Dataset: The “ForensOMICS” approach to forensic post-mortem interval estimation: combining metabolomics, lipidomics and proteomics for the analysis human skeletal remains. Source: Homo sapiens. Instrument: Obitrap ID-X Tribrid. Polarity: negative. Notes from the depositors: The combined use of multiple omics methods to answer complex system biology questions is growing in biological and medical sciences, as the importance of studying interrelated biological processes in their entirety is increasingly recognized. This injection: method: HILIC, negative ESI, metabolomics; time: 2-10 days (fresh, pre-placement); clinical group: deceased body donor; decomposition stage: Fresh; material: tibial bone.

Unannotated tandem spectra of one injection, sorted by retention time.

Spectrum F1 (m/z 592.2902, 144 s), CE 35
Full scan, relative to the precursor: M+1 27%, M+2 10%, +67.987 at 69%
78.9585 4.9
96.9594 100.0
236.1040 6.6
263.2779 5.2
270.9839 5.0
307.2625 9.1
310.6698 4.8
331.8666 6.0
343.9979 4.9
546.2801 15.4

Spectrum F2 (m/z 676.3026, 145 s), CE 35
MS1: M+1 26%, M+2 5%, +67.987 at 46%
95.1253 2.3
112.9849 100.0
179.8809 2.1
180.9719 13.3
227.1978 2.2
235.1653 2.5
255.2316 4.9
411.9833 2.8
480.3049 4.2
630.3108 2.3

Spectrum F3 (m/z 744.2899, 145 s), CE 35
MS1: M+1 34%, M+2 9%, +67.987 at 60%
112.9848 100.0
180.9719 9.6
248.9589 18.7
254.1491 7.2
378.0735 7.4
502.2843 8.0
611.1052 8.9
656.2599 7.6
734.6179 8.2
742.2245 7.4

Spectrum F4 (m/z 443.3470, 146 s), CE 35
104.9779 100.0
128.1480 70.3
225.1512 69.8
242.8351 75.0
251.9107 72.0
301.7236 72.9
412.9036 76.8

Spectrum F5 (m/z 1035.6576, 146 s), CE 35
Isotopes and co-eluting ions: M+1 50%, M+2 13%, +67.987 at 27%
114.8516 2.8
131.9343 3.5
163.0364 3.8
224.0682 6.6
255.2315 72.2
352.0974 4.6
480.3072 100.0
540.3282 25.3
826.5654 5.2

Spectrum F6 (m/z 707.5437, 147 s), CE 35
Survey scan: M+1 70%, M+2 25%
94.0680 7.2
116.0315 7.9
128.8637 7.5
141.9868 7.7
148.0670 8.8
156.8784 8.9
190.2148 6.9
260.8969 8.9
303.2332 100.0
627.6190 8.5

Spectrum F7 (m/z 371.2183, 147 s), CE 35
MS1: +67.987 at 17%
122.1272 15.1
166.9312 15.5
188.9466 15.2
217.0708 13.9
303.2311 100.0
325.2352 40.2
371.2186 40.6

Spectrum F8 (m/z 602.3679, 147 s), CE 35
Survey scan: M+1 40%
76.0993 6.1
80.9224 6.3
93.9596 4.9
174.0058 5.4
303.2311 100.0
388.4579 5.7
426.9146 9.7
540.4150 5.6

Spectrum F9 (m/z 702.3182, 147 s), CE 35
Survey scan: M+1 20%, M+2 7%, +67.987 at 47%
108.9866 7.4
112.0476 6.6
112.9857 100.0
180.9726 14.8
281.2484 7.0
372.0448 7.9
390.3432 6.4
438.2556 10.5
575.0969 6.4
656.4273 83.5

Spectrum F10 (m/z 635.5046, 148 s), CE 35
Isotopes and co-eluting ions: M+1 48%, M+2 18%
112.9848 12.6
259.2416 5.9
303.2106 2.6
303.2311 100.0

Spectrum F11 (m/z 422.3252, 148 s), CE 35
89.0237 69.0
138.9509 22.6
165.8501 24.1
225.9978 28.7
240.0686 22.6
244.0089 100.0
275.1137 23.0
353.9100 23.1
358.2841 30.4
376.1042 63.6

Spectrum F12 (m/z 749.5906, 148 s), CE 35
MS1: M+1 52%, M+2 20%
259.2419 4.5
279.0233 3.3
279.7477 3.6
288.1927 4.0
303.2110 4.6
303.2310 100.0
381.9602 3.5
536.3495 3.5
668.4971 3.8
670.1444 4.6

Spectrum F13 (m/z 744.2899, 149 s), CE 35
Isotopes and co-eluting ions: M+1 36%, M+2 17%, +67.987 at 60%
109.0286 8.8
112.9848 100.0
121.8503 12.0
130.8722 11.6
142.8967 12.4
153.1806 12.4
156.9417 14.7
180.9721 20.0
248.9590 20.9
631.1075 23.1

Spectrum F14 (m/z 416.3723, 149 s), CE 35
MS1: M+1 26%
84.0085 100.0
98.8559 32.9
175.0223 25.1
274.7402 24.7

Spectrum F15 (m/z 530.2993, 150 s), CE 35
72.8817 20.9
73.9737 19.8
84.0085 40.9
153.9908 19.1
204.7981 26.5
255.2318 100.0
303.2310 22.7
480.3070 94.9

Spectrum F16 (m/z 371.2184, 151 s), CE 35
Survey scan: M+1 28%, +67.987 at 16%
80.0099 20.8
104.9652 22.6
111.9027 20.4
120.9742 18.1
173.9798 19.7
252.2822 25.0
271.0327 21.4
303.2311 100.0
317.3131 21.1
371.2182 45.5

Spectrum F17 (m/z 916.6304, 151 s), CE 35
99.8641 21.3
108.0423 23.1
126.0462 26.7
155.1890 40.0
163.1349 32.2
180.8810 35.4
188.9703 34.1
239.1343 35.9
399.0498 42.2
480.2939 100.0

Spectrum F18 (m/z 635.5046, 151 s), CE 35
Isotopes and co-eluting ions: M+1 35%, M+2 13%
104.9872 3.4
112.9849 19.9
147.8797 3.6
237.9715 4.3
259.2414 7.2
261.9886 3.7
303.2314 100.0
318.0791 4.8

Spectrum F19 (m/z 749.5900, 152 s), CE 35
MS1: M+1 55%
88.8887 6.3
116.0039 9.9
129.9584 8.9
208.8986 9.5
212.8573 10.1
259.2415 14.8
303.2309 100.0
632.6696 11.4

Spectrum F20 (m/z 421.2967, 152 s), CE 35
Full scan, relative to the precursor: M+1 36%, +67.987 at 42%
89.0237 22.8
100.0019 15.0
218.1896 14.3
225.9984 30.9
244.0087 100.0
322.9035 13.5
358.2839 20.3
376.1053 46.9
399.1447 14.5
410.7218 14.5

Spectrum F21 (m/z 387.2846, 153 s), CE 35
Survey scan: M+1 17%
162.9890 29.4
341.3041 100.0
341.9771 25.0
348.2658 28.2

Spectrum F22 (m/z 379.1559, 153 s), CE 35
70.0242 5.1
84.9381 6.9
99.9250 19.2
100.9328 9.1
116.9277 42.0
118.0858 6.3
146.9602 21.4
174.9550 68.3
242.9419 13.6
379.1563 100.0

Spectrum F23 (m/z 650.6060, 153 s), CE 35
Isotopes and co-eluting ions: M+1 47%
279.2314 100.0
301.3385 4.4
561.8352 5.1
630.0297 4.7

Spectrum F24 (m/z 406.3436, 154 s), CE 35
69.0583 25.6
69.9485 21.7
76.9904 24.2
252.0205 28.9
332.2683 100.0
353.2035 30.9

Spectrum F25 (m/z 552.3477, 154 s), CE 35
82.9919 12.5
112.9848 100.0
173.9886 12.4
197.1447 12.3
252.0309 13.5
448.0468 12.9
457.6861 12.5
492.0285 15.1
492.3431 19.3

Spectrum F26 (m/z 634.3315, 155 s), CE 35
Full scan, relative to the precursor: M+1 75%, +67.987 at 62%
105.0386 26.9
112.9850 100.0
304.2329 25.7
398.8271 28.6
548.9467 31.8
628.4454 24.7

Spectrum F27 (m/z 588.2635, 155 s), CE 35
105.9338 32.8
175.8905 28.9
194.8561 29.8
201.8589 29.2
222.7856 33.2
239.8055 27.3
397.6750 31.5
588.2627 100.0

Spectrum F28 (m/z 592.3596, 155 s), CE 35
105.0123 14.6
107.8779 13.5
112.9849 100.0
123.9713 13.4
152.9891 15.3
207.9559 15.2
209.7912 13.5
241.9814 13.3
271.0322 14.0
487.4151 13.9

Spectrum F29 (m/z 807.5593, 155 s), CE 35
222.2661 19.7
246.9812 22.8
326.1774 18.9
436.2816 55.8
538.6116 22.1
629.3192 28.8
761.4203 100.0
761.6175 40.7
771.5408 27.2
807.5518 37.0

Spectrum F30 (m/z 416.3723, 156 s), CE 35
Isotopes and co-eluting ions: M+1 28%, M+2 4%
84.0085 100.0
105.0509 41.8
138.9191 28.9
170.9774 29.4
228.9049 30.3
309.2033 28.3
370.2952 66.1

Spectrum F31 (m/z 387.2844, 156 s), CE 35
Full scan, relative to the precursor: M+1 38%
74.0713 100.0
83.9005 67.9
87.1064 67.6
109.1499 73.5
128.0625 71.8
282.0330 96.9

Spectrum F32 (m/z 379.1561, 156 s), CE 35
84.9381 6.3
99.9251 18.1
100.9330 12.0
115.9199 6.2
116.9278 46.2
146.9604 31.5
174.9550 100.0
242.9421 7.9
335.1660 6.0
379.1563 90.2

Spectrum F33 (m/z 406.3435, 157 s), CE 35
107.1061 33.0
124.1030 30.3
156.1728 29.7
199.8504 35.6
212.9156 31.9
275.8808 34.7
314.7326 34.3
332.2690 100.0
356.8561 29.3
395.7694 27.8

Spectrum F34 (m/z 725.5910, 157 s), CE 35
105.0221 20.7
156.0864 15.5
277.3073 14.7
279.2337 100.0
293.2127 99.2
295.2285 38.1
309.2061 24.7
646.7673 15.8
702.0232 16.3
703.6989 14.6

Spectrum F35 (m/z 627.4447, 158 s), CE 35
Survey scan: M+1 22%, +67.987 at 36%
100.9330 40.9
132.0448 35.1
158.9744 38.7
255.2323 52.4
264.1142 36.8
280.2819 35.6
358.9908 44.4
396.7376 42.6
591.0142 38.8
627.4458 100.0

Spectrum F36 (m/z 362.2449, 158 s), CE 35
61.9879 100.0
95.9815 39.9
105.0235 38.5
147.0771 48.8
183.0265 44.9
191.8012 45.8
309.9797 43.1

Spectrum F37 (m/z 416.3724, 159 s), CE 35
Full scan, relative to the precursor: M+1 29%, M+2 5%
84.0085 100.0
109.8932 17.6
220.2599 15.5
266.1506 25.7
315.3321 24.8
370.2941 76.0

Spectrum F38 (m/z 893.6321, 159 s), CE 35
105.0070 63.2
109.0092 32.4
261.3106 49.6
390.7368 48.8
394.0633 58.3
504.9281 60.5
893.6314 100.0

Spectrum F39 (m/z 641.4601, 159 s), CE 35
105.0062 19.4
125.0964 79.0
159.1018 32.0
187.0966 33.7
255.2314 39.2
463.2715 100.0
499.3623 24.0
505.3183 76.0
595.3688 88.0
641.4608 73.2

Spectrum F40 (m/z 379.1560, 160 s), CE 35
99.9251 9.8
105.0337 6.7
116.9278 10.5
146.9603 26.2
174.9550 100.0
183.1250 6.1
242.9421 18.5
255.1891 8.1
379.1564 19.5

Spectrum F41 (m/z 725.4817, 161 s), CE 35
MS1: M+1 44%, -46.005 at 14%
103.0960 25.5
107.0213 27.1
155.9014 26.5
279.2327 57.5
293.2126 100.0
295.2267 30.0
481.7132 32.2
617.2537 25.6
714.6409 29.4

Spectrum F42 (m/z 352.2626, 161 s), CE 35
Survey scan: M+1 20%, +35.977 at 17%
116.1048 2.4
150.0594 2.1
157.0527 3.2
170.0600 4.3
184.0763 2.3
234.9926 2.5
285.0923 2.3
289.6973 2.4
306.2485 2.4
352.2628 100.0

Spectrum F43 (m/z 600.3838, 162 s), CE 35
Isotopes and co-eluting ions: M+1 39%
78.9584 7.0
165.1301 7.0
244.2215 7.0
364.2636 7.8
450.2731 7.6
488.7773 7.7
540.3652 100.0
554.3682 15.3
560.5544 8.0

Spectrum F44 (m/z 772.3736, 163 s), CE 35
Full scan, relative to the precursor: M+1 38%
100.9328 78.6
112.9849 61.3
115.9201 48.6
158.9745 62.9
462.2841 100.0
516.5280 51.4
588.2755 45.6
594.3792 72.2
627.2879 49.8
748.1995 44.7

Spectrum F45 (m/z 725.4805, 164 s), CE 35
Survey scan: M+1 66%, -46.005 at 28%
157.9498 75.9
162.0005 69.7
256.9324 75.6
275.3019 70.5
452.0757 100.0
530.9623 73.6
552.6256 80.0
668.9257 83.0
683.0130 85.0
713.5947 72.0

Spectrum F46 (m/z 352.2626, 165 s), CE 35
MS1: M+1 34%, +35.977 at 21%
65.8917 4.0
83.0139 4.7
210.0695 4.4
254.0390 4.3
310.2738 5.2
352.2628 100.0

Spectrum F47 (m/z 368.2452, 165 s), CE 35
156.9971 16.5
183.0496 12.5
199.0443 24.8
224.0758 51.3
251.9967 10.4
254.0498 11.3
266.0141 11.0
268.0653 24.1
296.0968 50.4
324.0916 100.0

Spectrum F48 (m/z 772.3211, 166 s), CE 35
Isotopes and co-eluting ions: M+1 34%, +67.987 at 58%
112.9848 100.0
158.9746 26.4
180.9717 25.2
248.9585 36.3
421.8769 12.1
462.2851 28.8
556.5507 11.7
594.3810 53.9
673.8661 12.5
726.4782 34.9

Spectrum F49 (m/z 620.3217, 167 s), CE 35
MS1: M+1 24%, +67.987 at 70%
96.9594 100.0
120.0442 6.3
182.9998 6.0
304.8809 6.3
321.2936 7.5
404.3100 7.0

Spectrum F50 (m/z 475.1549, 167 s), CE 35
164.0998 27.5
165.0547 100.0
181.0497 24.1
209.0443 37.5
221.8665 26.7
280.2029 24.2
308.8842 24.3
323.2205 22.0
390.0427 25.2
475.1553 77.6

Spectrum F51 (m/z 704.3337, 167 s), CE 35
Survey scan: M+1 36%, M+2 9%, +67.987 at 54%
112.9857 100.0
180.9733 15.0
208.9096 3.1
230.2626 3.0
283.2643 6.1
298.8210 2.9
362.6523 3.1
466.8299 3.2
473.1189 2.9
508.3461 2.8

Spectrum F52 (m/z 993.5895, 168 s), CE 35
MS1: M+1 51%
236.1636 15.1
277.1781 15.7
337.2058 13.6
395.2416 100.0
521.3171 14.2
631.9369 14.0
632.2103 16.1
679.5357 14.1
813.5728 15.7
856.4832 16.2

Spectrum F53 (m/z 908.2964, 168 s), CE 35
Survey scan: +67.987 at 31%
97.0809 21.9
112.9849 100.0
143.8280 30.1
160.9849 21.7
166.0711 29.7
174.1994 28.2
248.9590 73.1
366.9771 32.5
643.6285 32.9
830.8801 35.9

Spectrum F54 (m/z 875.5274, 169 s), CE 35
96.0170 11.2
104.9879 15.8
109.9237 13.1
178.9932 15.2
233.8322 16.8
555.3624 19.9
625.1093 18.8
693.4732 21.0
875.5260 100.0

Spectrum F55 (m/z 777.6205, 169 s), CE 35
145.8887 30.9
203.1213 32.9
331.2628 100.0
367.6869 30.6
418.9695 31.4
460.8607 32.4
598.0303 33.8
612.9298 35.0
628.2431 34.5
645.9216 32.4

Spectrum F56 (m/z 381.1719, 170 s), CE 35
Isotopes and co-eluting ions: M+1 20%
76.0951 2.9
84.9379 7.0
99.9251 18.0
100.9329 10.8
115.9199 5.7
116.9277 55.0
140.0594 2.8
176.9591 2.8
337.1820 3.8
381.1719 100.0

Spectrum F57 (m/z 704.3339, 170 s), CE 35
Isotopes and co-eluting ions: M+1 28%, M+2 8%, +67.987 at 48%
110.0930 3.7
112.9857 100.0
180.9732 15.8
235.9442 3.5
283.2642 4.2
508.3451 5.6
643.9638 4.2
668.5267 3.9
674.5298 3.6
696.4085 4.0

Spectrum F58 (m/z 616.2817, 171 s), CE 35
196.0373 2.1
281.2473 4.1
283.2627 20.7
375.2376 12.6
462.2841 12.5
480.2964 100.0
548.2949 7.4
552.3334 2.9
554.3136 6.0
570.3449 58.2

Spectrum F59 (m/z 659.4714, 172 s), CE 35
227.2014 4.4
255.2328 2.5
375.2373 9.7
376.2393 12.1
462.2854 4.4
463.2863 13.5
480.2948 31.1
481.2972 100.0
612.3951 2.6
613.3936 68.2

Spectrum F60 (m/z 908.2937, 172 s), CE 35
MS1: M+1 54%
112.8672 38.3
112.9724 30.5
112.9849 100.0
116.1183 32.0
132.9956 35.9
136.0396 33.0
212.1723 51.8
248.9591 77.7
420.8208 53.2
542.9186 51.9

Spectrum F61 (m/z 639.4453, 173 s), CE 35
85.9060 79.3
114.9693 83.6
219.8939 100.0
255.2305 87.8
402.6751 89.6

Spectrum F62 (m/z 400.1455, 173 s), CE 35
63.0454 27.5
71.0507 26.9
99.0188 24.3
104.0732 23.1
118.8989 24.6
118.9539 23.7
170.0473 24.1
191.9009 24.5
277.9657 23.9
400.1462 100.0

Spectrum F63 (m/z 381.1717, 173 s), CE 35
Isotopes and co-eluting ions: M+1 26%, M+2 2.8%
84.9380 4.5
99.9251 13.3
100.9329 9.6
115.9199 4.6
116.9277 43.5
176.8998 1.2
319.1713 1.1
337.1825 2.9
369.1719 2.4
381.1718 100.0

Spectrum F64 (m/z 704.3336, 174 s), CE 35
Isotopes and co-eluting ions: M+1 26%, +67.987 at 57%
105.0651 25.4
112.9857 100.0
171.9370 18.3
180.9728 26.6
220.9675 19.4
275.2445 18.3
511.4357 19.4
602.4356 19.3
623.4738 19.6
635.3021 20.8

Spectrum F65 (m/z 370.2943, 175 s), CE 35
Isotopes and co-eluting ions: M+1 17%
104.9126 100.0
158.0964 56.2
164.9809 53.0
167.0622 56.1
272.7118 55.0
281.2592 58.1
340.6974 63.8

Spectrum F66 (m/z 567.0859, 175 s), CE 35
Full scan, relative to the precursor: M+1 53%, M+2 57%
152.9571 20.0
272.9607 19.0
282.9946 30.4
299.0249 100.0
359.9493 18.7
381.1300 22.3
448.6690 19.2
502.9425 19.3
511.1579 21.4
565.3407 19.9

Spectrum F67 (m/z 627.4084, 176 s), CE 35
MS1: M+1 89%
105.0853 42.3
281.2464 100.0
294.3322 47.4
365.7389 41.1
589.4996 45.3

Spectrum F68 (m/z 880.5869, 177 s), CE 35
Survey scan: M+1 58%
173.0476 22.9
192.8790 23.9
222.7431 21.0
283.2621 30.4
286.8055 26.3
398.7409 26.4
546.2624 23.2
568.1563 23.4
820.5676 100.0
853.8528 28.8

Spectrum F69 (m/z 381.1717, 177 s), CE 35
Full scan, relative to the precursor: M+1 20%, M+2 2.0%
84.9381 3.6
99.9251 9.8
100.9329 6.2
115.9200 3.1
116.9277 25.7
145.8654 1.6
244.8857 2.0
319.1723 1.9
337.1823 2.1
381.1720 100.0

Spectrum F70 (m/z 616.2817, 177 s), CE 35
178.2128 2.8
283.2636 4.4
375.2369 11.4
411.1439 3.1
462.2830 7.7
480.2946 100.0
552.3357 3.3
554.3101 5.8
570.2946 4.7
570.3438 60.0

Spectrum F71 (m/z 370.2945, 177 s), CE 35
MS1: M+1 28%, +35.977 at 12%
105.0467 70.5
112.9847 100.0
123.9108 55.7
159.8927 63.3
201.0419 75.3
249.8399 57.2
326.0900 91.7

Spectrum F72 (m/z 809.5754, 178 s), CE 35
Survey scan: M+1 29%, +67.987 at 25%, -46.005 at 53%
87.0080 52.0
105.0670 64.6
125.0964 63.4
185.0384 81.1
333.1838 100.0
358.9713 93.1
410.6681 91.4
690.6845 93.5

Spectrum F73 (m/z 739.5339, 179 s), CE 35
100.9328 36.7
105.0504 36.7
216.9665 44.6
238.9177 45.9
251.2671 50.4
360.1288 44.4
578.0555 54.6
679.4794 100.0
691.5809 50.9
712.9988 53.5

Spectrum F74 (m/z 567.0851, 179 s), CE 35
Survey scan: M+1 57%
91.1935 15.2
112.0675 12.8
147.2949 20.9
147.3044 35.5
147.3141 52.8
147.3245 31.5
147.3335 19.3
173.4052 100.0
276.4890 13.8
299.0242 18.4

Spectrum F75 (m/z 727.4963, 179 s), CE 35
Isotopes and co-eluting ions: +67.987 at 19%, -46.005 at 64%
105.0764 100.0
183.9406 97.5
185.8262 76.4
550.1609 89.5
554.4503 88.5
616.6367 84.3

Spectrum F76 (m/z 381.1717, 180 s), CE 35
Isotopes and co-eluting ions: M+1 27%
99.9255 13.5
100.9331 11.8
115.9201 16.7
116.9277 49.9
176.8997 20.0
177.1104 9.6
205.0470 10.4
244.8862 21.0
265.0461 11.0
381.1720 100.0

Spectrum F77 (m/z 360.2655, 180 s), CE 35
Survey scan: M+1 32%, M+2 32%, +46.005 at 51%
66.4163 17.7
87.1653 17.1
130.0079 20.5
132.2916 16.6
148.3287 17.1
173.4032 100.0
174.6072 18.9
207.1150 20.0
262.5995 16.7
343.0999 18.7

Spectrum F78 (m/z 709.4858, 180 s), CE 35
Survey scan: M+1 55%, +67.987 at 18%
94.8585 75.6
112.9856 100.0
209.1178 93.9
290.9760 83.1
427.1639 89.1

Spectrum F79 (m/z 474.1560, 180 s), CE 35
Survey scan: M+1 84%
71.0671 21.7
134.9111 24.1
166.9399 23.6
252.0759 29.5
375.1078 23.3
388.0172 27.3
391.1275 22.0
392.7233 22.9
409.1502 22.9
474.1559 100.0

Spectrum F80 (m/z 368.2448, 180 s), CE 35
156.9973 13.6
179.0184 11.0
183.0494 17.7
199.0444 24.3
224.0760 69.6
226.0184 14.8
254.0494 11.3
264.0338 16.6
296.0967 68.2
324.0914 100.0

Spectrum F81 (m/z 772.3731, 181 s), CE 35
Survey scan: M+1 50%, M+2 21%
87.8914 13.8
100.9329 78.3
107.9776 13.9
115.9200 45.1
158.9745 100.0
440.7884 27.2
440.9496 28.5
462.2849 66.7
594.3821 79.5
726.4779 50.6

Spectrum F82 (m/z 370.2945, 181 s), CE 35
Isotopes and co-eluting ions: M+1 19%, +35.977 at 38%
68.9952 75.0
74.0790 35.8
90.0159 41.1
112.9849 100.0
119.9981 34.2
150.9189 32.9
306.1427 34.0

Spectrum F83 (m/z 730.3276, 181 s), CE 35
100.9335 81.9
115.9204 39.8
158.9753 82.9
368.7188 24.5
462.2867 100.0
552.3376 79.8
594.3849 80.5
642.2364 23.9
684.4349 94.6
708.6790 28.2

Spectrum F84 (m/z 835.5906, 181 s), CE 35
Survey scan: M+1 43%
105.0417 48.3
125.0965 44.7
276.7607 48.9
327.1345 43.3
519.0594 48.9
591.3709 46.5
655.2220 49.5
673.2748 50.2
775.5294 100.0
835.5947 77.9

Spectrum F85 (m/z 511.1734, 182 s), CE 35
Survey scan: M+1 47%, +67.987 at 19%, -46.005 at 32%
102.9562 17.5
170.9429 23.2
225.9981 19.2
228.0134 18.7
238.9308 16.7
247.2665 13.9
290.7625 15.4
315.0606 34.8
333.0716 100.0
465.1674 68.4

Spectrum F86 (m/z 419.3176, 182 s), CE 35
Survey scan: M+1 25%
89.0238 100.0
109.0790 21.1
112.9842 18.8
148.9483 22.0
148.9556 28.1
357.2821 44.0
364.8280 26.2
375.2726 25.8

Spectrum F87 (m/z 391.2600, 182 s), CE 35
186.9284 100.0
186.9375 16.6
191.2091 9.8
203.2092 10.9
207.0289 11.2
254.8559 13.4
254.9158 68.7

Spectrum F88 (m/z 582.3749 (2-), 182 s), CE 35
122.4452 8.9
173.4020 48.1
173.4114 18.1
297.2780 82.3
314.1201 9.2
522.3539 100.0
532.0096 8.9
575.5654 8.8
741.0477 9.8
1037.6088 8.8

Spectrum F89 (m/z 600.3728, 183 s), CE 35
104.9104 19.3
189.0612 22.7
278.7581 20.0
327.3789 22.1
374.2742 25.0
464.3130 100.0
554.3661 37.4

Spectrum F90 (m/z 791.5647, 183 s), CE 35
125.0964 47.6
185.0639 36.3
319.2488 36.6
319.9049 38.9
412.9663 38.9
417.4393 38.8
451.3533 40.0
641.3538 45.2
683.7145 44.3
791.5647 100.0

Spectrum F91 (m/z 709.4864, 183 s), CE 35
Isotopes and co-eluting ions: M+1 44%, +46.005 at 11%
118.0300 89.8
139.1819 85.6
539.7885 91.3
601.1653 91.5
703.9404 100.0

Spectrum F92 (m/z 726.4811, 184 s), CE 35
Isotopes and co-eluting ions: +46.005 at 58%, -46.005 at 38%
112.9856 100.0
147.8409 38.2
154.8963 43.8
314.9734 38.1
365.8908 38.3
510.8793 37.3
625.1481 38.2

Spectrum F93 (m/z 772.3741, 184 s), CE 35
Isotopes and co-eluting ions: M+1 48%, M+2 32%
100.9328 37.9
115.9199 35.4
158.9743 100.0
172.9642 16.4
406.1358 20.1
462.2844 43.6
594.3800 63.3
617.0237 19.3
726.4775 47.9
727.1089 20.7

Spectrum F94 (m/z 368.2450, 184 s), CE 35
156.9980 14.3
181.0339 11.5
183.0495 13.6
199.0443 27.9
224.0760 67.1
226.0194 13.1
251.9978 13.8
268.0650 24.4
296.0963 69.3
324.0915 100.0

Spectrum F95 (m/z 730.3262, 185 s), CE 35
100.9335 59.3
105.0828 24.8
115.9205 26.2
158.9756 52.4
462.2876 100.0
548.2707 18.3
552.3380 91.8
594.3851 58.9
631.5549 18.0
684.4337 89.6

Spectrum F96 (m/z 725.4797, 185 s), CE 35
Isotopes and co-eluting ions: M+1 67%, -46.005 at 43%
138.9578 100.0
171.1033 93.4
208.0216 94.7
395.7263 91.4
559.6580 99.7
592.5169 95.5
702.3085 92.7

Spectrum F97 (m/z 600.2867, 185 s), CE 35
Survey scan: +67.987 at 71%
100.9800 12.1
146.1398 13.5
186.2337 11.9
196.0361 13.1
232.0942 14.4
320.9369 13.9
383.6839 12.9
464.3131 100.0
532.3014 26.8
579.8975 11.8

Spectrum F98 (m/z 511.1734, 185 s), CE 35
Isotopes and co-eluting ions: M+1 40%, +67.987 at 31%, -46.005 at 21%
102.9562 20.6
238.9303 16.7
306.9169 16.5
315.0611 24.1
326.0419 12.0
328.8674 15.6
331.0733 13.7
333.0714 100.0
374.8475 14.1
465.1676 57.0

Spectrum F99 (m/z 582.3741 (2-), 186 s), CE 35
173.4005 74.7
173.4102 100.0
258.1028 18.6
297.2780 83.7
325.0420 16.9
332.2278 20.6
522.3536 96.2
635.2494 17.2
636.5235 17.7
778.6894 26.2

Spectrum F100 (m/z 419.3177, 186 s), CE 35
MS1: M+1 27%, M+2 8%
73.0996 13.4
77.9221 13.5
89.0238 100.0
92.0308 14.6
133.0732 14.0
202.2205 13.5
222.8663 13.7
336.3724 14.7
357.2814 43.3
375.2731 20.7
